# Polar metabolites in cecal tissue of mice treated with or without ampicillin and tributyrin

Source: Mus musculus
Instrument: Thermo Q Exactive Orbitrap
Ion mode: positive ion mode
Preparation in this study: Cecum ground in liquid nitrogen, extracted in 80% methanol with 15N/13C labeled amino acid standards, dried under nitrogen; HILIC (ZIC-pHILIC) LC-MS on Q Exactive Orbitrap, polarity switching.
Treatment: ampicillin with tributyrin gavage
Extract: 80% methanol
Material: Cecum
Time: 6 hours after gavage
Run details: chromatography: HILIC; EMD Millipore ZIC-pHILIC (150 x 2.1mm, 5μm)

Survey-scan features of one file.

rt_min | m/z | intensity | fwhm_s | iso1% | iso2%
3.80 | 105.110 | 8.4e4 | 94 | - | -
3.80 | 72.971 | 8.2e4 | 26 | - | -
3.80 | 87.100 | 7.7e4 | 52 | - | -
3.92 | 147.076 | 1.1e5 | 77 | - | -
3.93 | 506.330 | 7.1e4 | 31 | - | -
3.95 | 153.066 | 6.9e5 | 85 | - | -
3.95 | 285.076 | 3.8e5 | 20 | 17 | -
3.96 | 611.540 | 7.0e4 | 30 | 54 | -
3.96 | 504.314 | 6.0e4 | 28 | 42 | -
3.98 | 260.131 | 1.6e5 | 20 | 10 | -
3.99 | 730.595 | 1.0e5 | 42 | - | -
4.05 | 626.522 | 3.3e5 | 31 | - | -
4.05 | 651.534 | 1.7e5 | 48 | - | -
4.08 | 100.076 | 5.2e5 | 55 | - | -
4.08 | 276.196 | 2.5e5 | 103 | - | -
4.08 | 154.069 | 6.2e4 | 83 | - | -
4.08 | 702.564 | 2.1e5 | 50 | - | -
4.08 | 689.558 | 1.4e5 | 52 | - | -
4.11 | 102.091 | 1.7e5 | 232 | - | -
4.11 | 154.050 | 1.0e5 | 41 | - | -
4.11 | 675.543 | 1.9e5 | 53 | 39 | -
4.11 | 652.537 | 7.6e4 | 41 | - | -
4.14 | 276.138 | 2.1e5 | 18 | 13 | -
4.14 | 241.155 | 9.2e4 | 94 | - | -
4.14 | 625.518 | 7.0e5 | 33 | - | -
4.14 | 623.503 | 2.3e5 | 28 | 58 | -
4.17 | 89.071 | 1.5e5 | 53 | - | -
4.17 | 859.531 | 3.5e5 | 31 | 53 | -
4.17 | 732.607 | 1.3e5 | 65 | - | -
4.17 | 480.404 | 8.3e4 | 41 | - | -
4.17 | 858.521 | 7.8e4 | 35 | - | -
4.17 | 653.549 | 7.0e4 | 48 | 57 | -
4.20 | 630.553 | 8.9e4 | 33 | - | -
4.23 | 335.022 | 1.3e5 | 20 | 18 | -
4.23 | 603.534 | 5.3e5 | 37 | 43 | -
4.23 | 601.519 | 5.2e5 | 37 | 46 | -
4.23 | 597.487 | 2.3e5 | 31 | 45 | -
4.23 | 861.546 | 2.0e5 | 33 | - | -
4.26 | 72.971 | 6.5e4 | 9 | - | -
4.26 | 863.562 | 1.9e5 | 29 | - | -
4.26 | 857.516 | 1.0e5 | 35 | - | -
4.26 | 456.405 | 7.8e4 | 39 | - | -
4.26 | 850.543 | 6.0e4 | 26 | - | -
4.32 | 184.060 | 5.8e5 | 13 | 10 | -
4.32 | 190.053 | 1.0e5 | 13 | - | -
4.33 | 454.389 | 3.7e5 | 41 | - | -
4.33 | 853.562 | 2.3e5 | 31 | 75 | -
4.33 | 874.543 | 1.1e5 | 29 | 41 | -
4.35 | 144.982 | 5.9e5 | 29 | 5 | 44
4.35 | 210.087 | 7.6e4 | 88 | - | -
4.35 | 120.065 | 6.8e4 | 29 | - | -
4.35 | 299.149 | 6.4e4 | 42 | - | -
4.36 | 835.532 | 3.5e5 | 33 | - | -
4.36 | 721.585 | 1.8e5 | 44 | - | -
4.36 | 862.551 | 1.1e5 | 35 | - | -
4.36 | 864.568 | 1.0e5 | 42 | 56 | -
4.36 | 577.373 | 7.7e4 | 41 | 42 | -
4.39 | 813.546 | 6.4e5 | 33 | - | -
4.39 | 852.558 | 4.7e5 | 33 | - | -
4.39 | 576.506 | 3.8e5 | 33 | - | -
4.39 | 840.573 | 3.4e5 | 37 | 56 | -
4.39 | 577.519 | 2.7e5 | 39 | 49 | 13
4.39 | 573.487 | 1.1e5 | 35 | - | -
4.39 | 717.555 | 9.5e4 | 39 | - | -
4.39 | 594.449 | 6.1e4 | 37 | - | -
4.39 | 816.568 | 6.0e4 | 24 | - | -
4.42 | 810.526 | 1.3e5 | 28 | 55 | -
4.42 | 585.270 | 1.1e5 | 28 | - | -
4.42 | 834.528 | 9.3e4 | 33 | - | -
4.42 | 606.449 | 8.2e4 | 42 | - | -
4.45 | 455.393 | 1.1e5 | 42 | - | -
4.47 | 204.105 | 1.0e5 | 17 | - | -
4.47 | 208.154 | 8.8e4 | 37 | - | -
4.47 | 397.179 | 7.2e4 | 22 | 18 | -
4.47 | 234.134 | 6.6e4 | 17 | - | -
4.48 | 549.488 | 6.4e4 | 29 | - | -
4.51 | 382.143 | 1.7e5 | 20 | 21 | -
4.51 | 258.116 | 7.6e4 | 29 | - | -
4.51 | 94.929 | 5.9e4 | 68 | - | -
4.51 | 814.555 | 3.6e5 | 33 | 42 | -
4.51 | 581.437 | 1.0e5 | 39 | - | -
4.51 | 722.588 | 8.6e4 | 35 | - | -
4.54 | 122.096 | 5.7e4 | 97 | - | -
4.54 | 452.373 | 5.0e5 | 33 | 30 | -
4.54 | 592.470 | 8.3e4 | 33 | - | -
4.60 | 450.358 | 1.4e5 | 20 | 35 | -
4.60 | 578.418 | 1.3e5 | 24 | 36 | -
4.60 | 497.276 | 1.1e5 | 17 | - | -
4.60 | 605.547 | 1.0e5 | 37 | 41 | -
4.60 | 663.453 | 6.7e4 | 105 | - | -
4.60 | 763.531 | 6.5e4 | 20 | - | -
4.63 | 428.374 | 3.8e5 | 26 | 26 | -
4.63 | 125.107 | 6.2e4 | 75 | - | -
4.63 | 580.433 | 2.5e5 | 40 | - | -
4.63 | 475.325 | 1.1e5 | 31 | - | -
4.63 | 491.299 | 6.9e4 | 11 | - | -
4.66 | 122.027 | 3.0e5 | 20 | - | -
4.66 | 260.132 | 2.1e5 | 22 | 12 | -
4.66 | 139.112 | 2.1e5 | 18 | 12 | -
4.66 | 96.044 | 6.8e4 | 79 | - | -
